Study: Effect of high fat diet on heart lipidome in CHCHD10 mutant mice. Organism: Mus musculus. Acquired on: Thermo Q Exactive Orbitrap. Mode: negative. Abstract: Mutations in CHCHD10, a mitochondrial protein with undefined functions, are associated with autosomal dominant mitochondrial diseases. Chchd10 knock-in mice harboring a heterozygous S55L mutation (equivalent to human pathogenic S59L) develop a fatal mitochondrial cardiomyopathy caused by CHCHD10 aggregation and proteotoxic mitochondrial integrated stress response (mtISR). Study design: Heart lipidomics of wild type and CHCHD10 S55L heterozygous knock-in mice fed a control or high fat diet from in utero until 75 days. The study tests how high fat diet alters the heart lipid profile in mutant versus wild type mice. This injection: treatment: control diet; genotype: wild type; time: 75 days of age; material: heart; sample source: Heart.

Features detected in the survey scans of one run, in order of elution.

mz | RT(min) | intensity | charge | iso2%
248.9220 | 22.31 | 6.6e4 | - | -
731.5988 | 22.31 | 6.1e4 | 1 | -
1441.9162 | 22.33 | 1.6e5 | 1 | -
1569.9768 | 22.33 | 1.3e5 | 1 | -
497.1679 | 22.33 | 5.1e4 | - | -
1552.9087 | 22.35 | 9.2e4 | - | -
1541.9489 | 22.35 | 8.9e4 | 1 | -
687.5726 | 22.35 | 8.3e4 | 1 | -
1554.9204 | 22.35 | 7.7e4 | - | -
1061.7786 | 22.35 | 7.3e4 | 1 | -
1576.9103 | 22.35 | 4.6e4 | 1 | -
980.7705 | 22.35 | 4.5e4 | 1 | -
1491.9304 | 22.37 | 3.2e5 | 1 | -
1530.9245 | 22.37 | 1.3e5 | 1 | 43
1536.9220 | 22.37 | 8.2e4 | 1 | -
726.5602 | 22.37 | 7.9e4 | - | -
1483.9000 | 22.37 | 5.4e4 | - | -
828.6494 | 22.39 | 5.6e5 | 1 | 15
670.5860 | 22.39 | 4.8e5 | 1 | -
1012.7696 | 22.39 | 3.3e5 | 1 | 21
1031.7891 | 22.39 | 8.4e4 | - | -
789.7706 | 22.39 | 6.8e4 | 1 | -
985.7482 | 22.41 | 4.5e5 | 1 | 20
727.5632 | 22.41 | 6.2e4 | - | -
1533.9220 | 22.43 | 1.4e5 | 1 | 69
1580.9340 | 22.43 | 1.3e5 | 1 | 45
1585.9350 | 22.43 | 8.4e4 | 1 | 59
1407.9322 | 22.43 | 7.6e4 | 1 | -
722.4718 | 22.43 | 6.7e4 | - | -
738.6628 | 22.43 | 6.3e4 | 1 | -
696.6427 | 22.43 | 5.5e4 | - | -
706.6356 | 22.45 | 4.1e5 | 1 | 12
1495.7639 | 22.45 | 2.8e5 | - | -
374.2452 | 22.45 | 1.4e5 | - | -
1496.2191 | 22.45 | 1.4e5 | - | -
373.9945 | 22.45 | 1.3e5 | 2 | -
453.2872 | 22.45 | 1.2e5 | - | -
1028.7711 | 22.45 | 1.2e5 | 1 | -
723.6262 | 22.45 | 8.1e4 | 1 | -
1594.8832 | 22.45 | 8.1e4 | 1 | 50
377.2732 | 22.45 | 7.9e4 | - | -
685.6093 | 22.45 | 7.3e4 | - | -
632.9385 | 22.45 | 6.0e4 | - | -
242.1762 | 22.45 | 5.7e4 | - | -
1579.9124 | 22.45 | 5.4e4 | - | -
1151.8110 | 22.45 | 5.4e4 | 1 | -
482.3356 | 22.45 | 4.4e4 | - | -
712.6468 | 22.47 | 4.0e5 | 1 | 14
747.4793 | 22.47 | 3.6e5 | 2 | -
669.6238 | 22.47 | 2.1e5 | 1 | -
1436.9615 | 22.47 | 7.3e4 | - | -
1433.9492 | 22.49 | 4.0e5 | 1 | -
672.5891 | 22.49 | 1.5e5 | 1 | -
763.6041 | 22.49 | 1.4e5 | 1 | -
748.6067 | 22.49 | 1.2e5 | - | -
729.6365 | 22.49 | 1.0e5 | 1 | -
909.7343 | 22.49 | 8.5e4 | 1 | -
879.4578 | 22.49 | 6.4e4 | - | -
582.5298 | 22.49 | 5.2e4 | - | -
293.1761 | 22.51 | 5.0e5 | 1 | -
1011.7642 | 22.51 | 4.1e5 | - | -
1369.9178 | 22.51 | 3.9e5 | 1 | 27
1037.7797 | 22.51 | 3.1e5 | 1 | 30
634.6117 | 22.51 | 2.1e5 | 1 | -
759.7597 | 22.51 | 1.7e5 | 1 | -
1417.9142 | 22.51 | 1.1e5 | - | -
1571.9919 | 22.51 | 1.1e5 | 1 | -
760.4866 | 22.51 | 8.4e4 | 2 | -
638.6114 | 22.51 | 6.4e4 | - | -
1457.9490 | 22.51 | 6.0e4 | - | -
960.8056 | 22.51 | 5.9e4 | - | -
722.9731 | 22.51 | 5.7e4 | - | -
1054.7862 | 22.51 | 4.8e4 | 1 | -
988.7695 | 22.51 | 4.7e4 | - | -
1443.9314 | 22.53 | 5.5e5 | 1 | -
1056.8009 | 22.53 | 2.3e5 | 1 | 26
1483.9644 | 22.53 | 1.7e5 | 1 | -
664.6248 | 22.55 | 2.9e5 | - | -
355.4907 | 22.55 | 5.0e4 | - | -
454.2893 | 22.55 | 4.6e4 | - | -
779.5984 | 22.57 | 2.7e5 | 1 | -
481.3320 | 22.57 | 1.2e5 | - | -
735.4792 | 22.57 | 1.1e5 | 2 | -
1459.9628 | 22.59 | 9.1e4 | 1 | -
1448.2597 | 22.61 | 2.4e5 | - | -
609.5572 | 22.61 | 2.1e5 | - | -
710.4713 | 22.61 | 1.8e5 | 2 | -
1449.4238 | 22.61 | 1.7e5 | - | -
1418.9206 | 22.61 | 1.3e5 | - | -
362.2450 | 22.63 | 5.9e5 | - | -
361.9942 | 22.63 | 5.7e5 | - | -
1447.7203 | 22.63 | 4.8e5 | 2 | -
665.6214 | 22.63 | 3.9e5 | 1 | -
1432.9378 | 22.63 | 2.6e5 | - | -
1450.7861 | 22.63 | 2.2e5 | - | -
362.1193 | 22.63 | 1.7e5 | - | -
1485.9127 | 22.63 | 1.5e5 | 1 | -
361.8725 | 22.63 | 9.6e4 | - | -
362.3701 | 22.63 | 9.3e4 | - | -
849.4691 | 22.64 | 1.8e5 | 1 | -
1390.8817 | 22.64 | 1.1e5 | - | -
1118.6969 | 22.66 | 1.2e5 | - | -
1546.8797 | 22.66 | 8.2e4 | 1 | -
748.4854 | 22.68 | 3.9e5 | 2 | -
1409.9553 | 22.68 | 2.1e5 | - | -
368.4978 | 22.68 | 9.8e4 | - | -
832.4620 | 22.70 | 4.6e5 | - | -
1487.9208 | 22.70 | 9.9e4 | - | -
313.2381 | 22.70 | 7.3e4 | - | -
1032.8009 | 22.70 | 4.5e4 | - | -
749.4909 | 22.72 | 1.7e5 | - | -
720.6516 | 22.72 | 1.0e5 | - | -
683.6380 | 22.72 | 8.7e4 | - | -
684.6065 | 22.74 | 3.0e5 | 1 | 31
648.6271 | 22.74 | 2.2e5 | 1 | -
1410.9577 | 22.74 | 1.7e5 | - | -
1474.1326 | 22.74 | 1.4e5 | - | -
581.5262 | 22.74 | 1.4e5 | - | -
831.8174 | 22.74 | 8.9e4 | 1 | -
368.7487 | 22.74 | 8.9e4 | - | -
459.3269 | 22.74 | 8.6e4 | - | -
726.6607 | 22.74 | 5.5e4 | - | -
1367.9842 | 22.74 | 4.5e4 | - | -
652.6250 | 22.76 | 5.7e5 | 1 | -
678.6406 | 22.76 | 4.5e5 | 1 | 18
1461.9800 | 22.76 | 3.6e5 | 1 | -
1550.0005 | 22.76 | 1.8e5 | 1 | -
1040.7998 | 22.76 | 1.2e5 | - | -
1371.9334 | 22.76 | 1.2e5 | 1 | -
407.2817 | 22.76 | 9.9e4 | - | -
294.1791 | 22.76 | 9.7e4 | - | -
699.6163 | 22.76 | 9.6e4 | - | -
858.4774 | 22.76 | 5.9e4 | - | -
1058.8152 | 22.76 | 5.6e4 | - | -
762.6234 | 22.76 | 4.9e4 | - | -
1013.7784 | 22.78 | 3.1e5 | 1 | 25
1039.7940 | 22.78 | 1.1e5 | - | -
1430.9596 | 22.78 | 6.5e4 | - | -
1485.9817 | 22.78 | 6.3e4 | - | -
461.2937 | 22.78 | 5.2e4 | - | -
236.1055 | 22.80 | 1.3e5 | - | -
1065.9954 | 22.80 | 5.8e4 | - | -
271.2275 | 22.80 | 5.1e4 | - | -
233.1547 | 22.82 | 1.1e5 | - | -
1552.0167 | 22.82 | 8.1e4 | - | -
711.4788 | 22.82 | 6.8e4 | 2 | -
1056.8033 | 22.82 | 4.7e4 | - | -
1481.9805 | 22.84 | 3.2e5 | 1 | -
362.4980 | 22.84 | 3.2e5 | 2 | -
362.7490 | 22.84 | 3.0e5 | - | -
1449.7353 | 22.84 | 2.9e5 | 2 | -
698.6127 | 22.84 | 2.1e5 | - | -
1449.6837 | 22.84 | 1.6e5 | - | -
689.0053 | 22.84 | 1.5e5 | - | -
1452.2301 | 22.84 | 1.2e5 | - | -
221.1548 | 22.84 | 1.1e5 | - | -
1549.9007 | 22.84 | 1.1e5 | - | -
1450.2764 | 22.84 | 1.1e5 | - | -
1448.5303 | 22.84 | 1.0e5 | 1 | -
774.5428 | 22.84 | 9.6e4 | - | -
362.6227 | 22.84 | 9.1e4 | - | -
804.5761 | 22.84 | 7.9e4 | - | -
793.5581 | 22.84 | 7.9e4 | - | -
775.5538 | 22.84 | 7.8e4 | 1 | -
1451.4603 | 22.84 | 6.2e4 | 1 | -
802.8104 | 22.86 | 1.3e5 | - | -
917.8918 | 22.86 | 8.8e4 | - | -
1449.5696 | 22.86 | 8.5e4 | - | -
1488.9315 | 22.86 | 8.4e4 | - | -
610.5608 | 22.86 | 7.0e4 | - | -
1476.4192 | 22.86 | 6.0e4 | - | -
242.1764 | 22.86 | 5.7e4 | - | -
737.9964 | 22.88 | 2.1e5 | - | -
834.4773 | 22.88 | 1.3e5 | - | -
638.5723 | 22.88 | 7.1e4 | - | -
821.5643 | 22.88 | 5.8e4 | 1 | -
683.5950 | 22.88 | 5.2e4 | - | -
697.6550 | 22.90 | 1.5e5 | 1 | -
779.5810 | 22.90 | 6.2e4 | - | -
369.0012 | 22.90 | 5.3e4 | - | -
708.6513 | 22.92 | 4.8e5 | 1 | 12
1535.9496 | 22.92 | 6.4e4 | - | -
632.9379 | 22.92 | 5.6e4 | - | -
918.8945 | 22.92 | 4.7e4 | - | -
1437.9795 | 22.93 | 5.4e5 | 1 | 41
833.4729 | 22.93 | 2.3e5 | - | -
801.8071 | 22.93 | 1.8e5 | - | -
1432.9745 | 22.93 | 1.5e5 | - | -
666.6402 | 22.93 | 1.4e5 | 1 | -
1411.9628 | 22.93 | 1.2e5 | 1 | -
740.6763 | 22.93 | 1.1e5 | 1 | -
582.5298 | 22.93 | 6.7e4 | - | -
725.6423 | 22.93 | 6.1e4 | - | -
815.8220 | 22.93 | 5.1e4 | - | -
766.5399 | 22.95 | 2.2e5 | 1 | -
792.5528 | 22.95 | 2.1e5 | - | -
473.2823 | 22.95 | 2.0e5 | 1 | -
832.6074 | 22.95 | 9.9e4 | - | -
1553.0285 | 22.97 | 6.7e4 | - | -
577.5930 | 22.97 | 4.7e4 | - | -
1407.9719 | 22.99 | 4.4e5 | 1 | -
1373.9498 | 22.99 | 1.4e5 | 1 | -
632.8859 | 22.99 | 6.6e4 | - | -
1198.8782 | 23.01 | 4.1e5 | 1 | 38
1433.9867 | 23.01 | 2.6e5 | 1 | -
690.0058 | 23.01 | 2.1e5 | - | -
1452.1399 | 23.01 | 1.9e5 | 1 | -
1431.9718 | 23.01 | 1.5e5 | - | -
1454.1937 | 23.01 | 7.5e4 | - | -
1490.0152 | 23.01 | 6.6e4 | 1 | -
873.8648 | 23.01 | 6.3e4 | 1 | -
1550.9097 | 23.01 | 5.3e4 | 1 | 48
746.5139 | 23.01 | 4.8e4 | - | -
1457.9835 | 23.03 | 5.7e5 | 1 | -
1224.8939 | 23.03 | 2.0e5 | 1 | -
377.2734 | 23.03 | 8.4e4 | - | -
363.2533 | 23.03 | 6.6e4 | - | -
451.2920 | 23.03 | 5.6e4 | - | -
1452.7541 | 23.03 | 5.0e4 | 2 | -
1121.2187 | 23.03 | 4.9e4 | 2 | -
693.6524 | 23.03 | 4.4e4 | - | -
1488.0022 | 23.03 | 4.4e4 | - | -
725.9956 | 23.05 | 1.6e5 | 2 | -
738.5017 | 23.05 | 1.0e5 | 2 | -
1478.8175 | 23.05 | 5.5e4 | - | -
1479.2059 | 23.05 | 5.5e4 | - | -
1489.9389 | 23.05 | 5.4e4 | 1 | 68
793.6150 | 23.09 | 6.0e4 | - | -
1483.9989 | 23.11 | 5.3e5 | 1 | -
794.6223 | 23.11 | 2.9e5 | 1 | 17
1529.0249 | 23.11 | 2.9e5 | 1 | 31
1242.9052 | 23.11 | 1.6e5 | 1 | 43
1510.0160 | 23.11 | 5.6e4 | 1 | -
591.6084 | 23.11 | 5.5e4 | 1 | -
1459.9980 | 23.13 | 3.5e5 | 1 | -
1467.0210 | 23.13 | 2.9e5 | 1 | -
1440.9991 | 23.13 | 1.8e5 | - | -
722.6674 | 23.13 | 1.3e5 | 1 | -
1413.9827 | 23.13 | 9.5e4 | 1 | -
1554.0410 | 23.13 | 5.0e4 | 1 | -
497.1682 | 23.13 | 4.7e4 | - | -
379.2691 | 23.15 | 3.8e5 | 1 | 5
680.6568 | 23.15 | 1.6e5 | 1 | -
1537.9704 | 23.15 | 4.7e4 | - | -
1100.8271 | 23.17 | 3.5e5 | 1 | 26
1409.9840 | 23.17 | 2.3e5 | 1 | -
843.8544 | 23.17 | 1.4e5 | 1 | 15
1566.9666 | 23.17 | 1.1e5 | 1 | -
297.2437 | 23.17 | 5.3e4 | - | -
1390.0501 | 23.17 | 5.2e4 | 1 | -
1375.9627 | 23.19 | 1.0e5 | 1 | -
1492.0306 | 23.19 | 8.4e4 | 1 | -
1462.0139 | 23.21 | 1.7e5 | - | -
1486.0121 | 23.23 | 3.7e5 | 1 | 45
1436.0038 | 23.23 | 3.5e5 | 1 | 53
1458.0144 | 23.23 | 1.2e5 | - | -
1506.0380 | 23.25 | 5.6e5 | 1 | -
1076.8269 | 23.25 | 8.3e4 | 1 | -
724.6829 | 23.25 | 6.3e4 | 1 | -
915.9130 | 23.25 | 5.1e4 | 1 | -
299.2594 | 23.25 | 4.7e4 | - | -
1226.9105 | 23.27 | 2.7e5 | 1 | 42
768.7095 | 23.27 | 8.5e4 | 1 | -
790.5403 | 23.31 | 4.0e5 | 1 | -
766.5405 | 23.31 | 2.9e5 | 1 | -
792.5544 | 23.31 | 2.3e5 | 1 | -
878.5932 | 23.31 | 1.8e5 | 1 | -
804.5777 | 23.31 | 1.7e5 | 1 | -
326.1882 | 23.31 | 1.7e5 | - | -
854.5926 | 23.31 | 1.7e5 | 1 | -
340.2037 | 23.31 | 1.4e5 | 1 | -
832.6085 | 23.31 | 1.3e5 | - | -
774.5450 | 23.31 | 1.2e5 | 1 | -
1442.0103 | 23.31 | 1.2e5 | 1 | 25
830.5931 | 23.31 | 1.2e5 | 1 | -
1463.0198 | 23.31 | 1.0e5 | - | -
746.5143 | 23.31 | 8.1e4 | 1 | -
1532.0546 | 23.31 | 7.7e4 | 1 | -
1512.0312 | 23.31 | 6.8e4 | 1 | 58
1415.9976 | 23.31 | 6.3e4 | 1 | -
1469.0300 | 23.31 | 5.9e4 | 1 | -
1081.8214 | 23.31 | 5.6e4 | 1 | 55
776.5599 | 23.31 | 5.4e4 | - | -
742.5405 | 23.31 | 5.1e4 | - | -
1114.8435 | 23.31 | 4.6e4 | 1 | -
748.5261 | 23.31 | 4.6e4 | - | -
602.8924 | 23.33 | 1.1e5 | 1 | 33
633.8862 | 23.33 | 9.7e4 | - | -
600.8972 | 23.33 | 4.8e4 | - | -
1052.8279 | 23.35 | 8.0e4 | 1 | -
1536.9682 | 23.35 | 5.9e4 | - | -
1413.0060 | 23.35 | 4.6e4 | - | -
297.1533 | 23.37 | 2.7e5 | 1 | -
1439.0217 | 23.37 | 1.4e5 | - | -
265.1483 | 23.37 | 1.4e5 | 1 | -
635.8828 | 23.37 | 1.0e5 | - | -
1494.0428 | 23.37 | 8.9e4 | 1 | -
632.8870 | 23.37 | 8.5e4 | - | -
881.4783 | 23.37 | 7.5e4 | 1 | -
636.8796 | 23.37 | 6.8e4 | - | -
1534.9539 | 23.37 | 6.2e4 | - | -
1377.9798 | 23.37 | 4.5e4 | 1 | -
1465.0386 | 23.39 | 5.2e4 | - | -
1532.9436 | 23.39 | 5.0e4 | - | -
313.1653 | 23.39 | 4.7e4 | - | -
885.9023 | 23.41 | 8.5e4 | 1 | 23
1128.8597 | 23.43 | 1.2e5 | 1 | 31
1457.0276 | 23.45 | 4.9e5 | 1 | -
1483.0433 | 23.45 | 3.2e5 | 1 | -
633.6566 | 23.45 | 6.5e4 | 1 | -
231.9319 | 23.47 | 2.5e5 | - | -
1508.0563 | 23.47 | 2.3e5 | 1 | -
1535.9585 | 23.49 | 5.0e4 | - | -
601.8964 | 23.51 | 5.4e4 | - | -
1534.0713 | 23.51 | 5.3e4 | 1 | -
1104.8584 | 23.51 | 4.6e4 | 1 | -
796.7413 | 23.53 | 5.9e4 | 1 | -
1054.8433 | 23.53 | 4.9e4 | 1 | -
1533.9449 | 23.53 | 4.7e4 | - | -
312.1727 | 23.57 | 1.5e5 | - | -
752.7152 | 23.57 | 5.7e4 | 1 | -
862.6862 | 23.59 | 1.4e5 | 1 | 21
1433.0303 | 23.61 | 9.2e4 | 1 | -
848.7735 | 23.61 | 7.4e4 | 1 | -
1485.0697 | 23.61 | 5.5e4 | - | -
1459.0494 | 23.63 | 8.7e4 | 1 | -
1510.0721 | 23.63 | 8.7e4 | 1 | 36
927.9497 | 23.63 | 7.3e4 | 1 | -
874.7892 | 23.63 | 5.2e4 | 1 | -
909.5103 | 23.63 | 4.5e4 | - | -
675.7036 | 23.71 | 5.3e4 | 1 | -
1418.1060 | 23.87 | 5.7e4 | 1 | 62
969.9965 | 23.87 | 4.9e4 | 1 | -
902.8204 | 23.89 | 6.9e4 | 1 | -
876.8048 | 23.91 | 5.8e4 | 1 | -
1466.9744 | 23.93 | 1.0e5 | - | -
717.7508 | 24.05 | 5.1e4 | 1 | -
930.8519 | 24.15 | 5.1e4 | - | -
1486.1676 | 24.17 | 1.1e5 | 1 | 57
904.8360 | 24.19 | 7.5e4 | 1 | 22
735.0449 | 24.21 | 1.2e5 | 1 | 39
734.0489 | 24.25 | 5.9e4 | - | -
932.8676 | 24.47 | 4.6e4 | 1 | -
733.0505 | 24.49 | 4.8e4 | - | -
255.8227 | 24.57 | 6.5e4 | - | -
257.8197 | 24.83 | 6.5e4 | - | -
885.5524 | 25.12 | 6.8e4 | 1 | -
762.5102 | 25.12 | 5.9e4 | 1 | -
297.8696 | 25.16 | 5.0e4 | - | -
396.1469 | 25.18 | 1.4e5 | 1 | -
496.1033 | 25.18 | 1.1e5 | - | -
410.1627 | 25.22 | 1.4e5 | - | -
424.1786 | 25.22 | 1.0e5 | - | -
299.8667 | 25.34 | 4.6e4 | - | -
493.1128 | 25.36 | 4.9e4 | - | -
271.0553 | 25.38 | 1.1e5 | - | -
492.1102 | 25.42 | 2.1e5 | - | -
494.1068 | 25.48 | 2.3e5 | - | -
1191.0680 | 25.52 | 5.1e4 | 1 | -
495.1097 | 25.66 | 5.9e4 | - | -
382.1314 | 25.70 | 4.8e4 | - | -
1258.1276 | 25.89 | 1.1e5 | 1 | 54
878.5943 | 26.02 | 2.2e5 | 1 | 23
854.5946 | 26.02 | 7.6e4 | 1 | -
804.5785 | 26.02 | 7.2e4 | - | -
746.5161 | 26.02 | 5.9e4 | 1 | -
407.1882 | 26.35 | 6.6e4 | - | -
379.1570 | 26.44 | 8.9e4 | - | -
393.1727 | 26.58 | 7.9e4 | - | -
361.1641 | 27.05 | 4.5e4 | - | -
878.5946 | 27.21 | 6.5e4 | - | -
854.5941 | 27.21 | 4.5e4 | - | -
316.9100 | 27.28 | 4.6e4 | - | -
384.8979 | 27.30 | 4.4e4 | - | -
269.0440 | 27.32 | 5.2e4 | - | -
850.5629 | 27.34 | 1.6e5 | - | -
254.0652 | 27.36 | 9.8e4 | 1 | -
299.9198 | 27.36 | 5.8e4 | - | -
341.1097 | 27.36 | 4.5e4 | - | -
878.5944 | 27.38 | 3.1e5 | 1 | -
367.9072 | 27.38 | 8.2e4 | - | -
554.8921 | 27.38 | 6.5e4 | - | -
374.9073 | 27.38 | 6.5e4 | - | -
458.0281 | 27.38 | 6.2e4 | - | -
946.5819 | 27.38 | 5.9e4 | - | -
594.0033 | 27.38 | 5.9e4 | 1 | -
622.8797 | 27.38 | 5.8e4 | - | -
663.8494 | 27.38 | 5.5e4 | - | -
387.1156 | 27.38 | 5.2e4 | - | -
731.8356 | 27.38 | 5.1e4 | - | -
390.0405 | 27.38 | 5.1e4 | - | -
595.8615 | 27.38 | 5.0e4 | - | -
527.8727 | 27.38 | 5.0e4 | - | -
605.8907 | 27.40 | 3.0e5 | - | -
537.9025 | 27.40 | 2.4e5 | 1 | 6
673.8775 | 27.40 | 2.1e5 | - | -
469.9140 | 27.40 | 2.0e5 | - | -
741.8655 | 27.40 | 1.8e5 | - | -
809.8524 | 27.40 | 1.6e5 | - | -
578.8704 | 27.40 | 1.6e5 | - | -
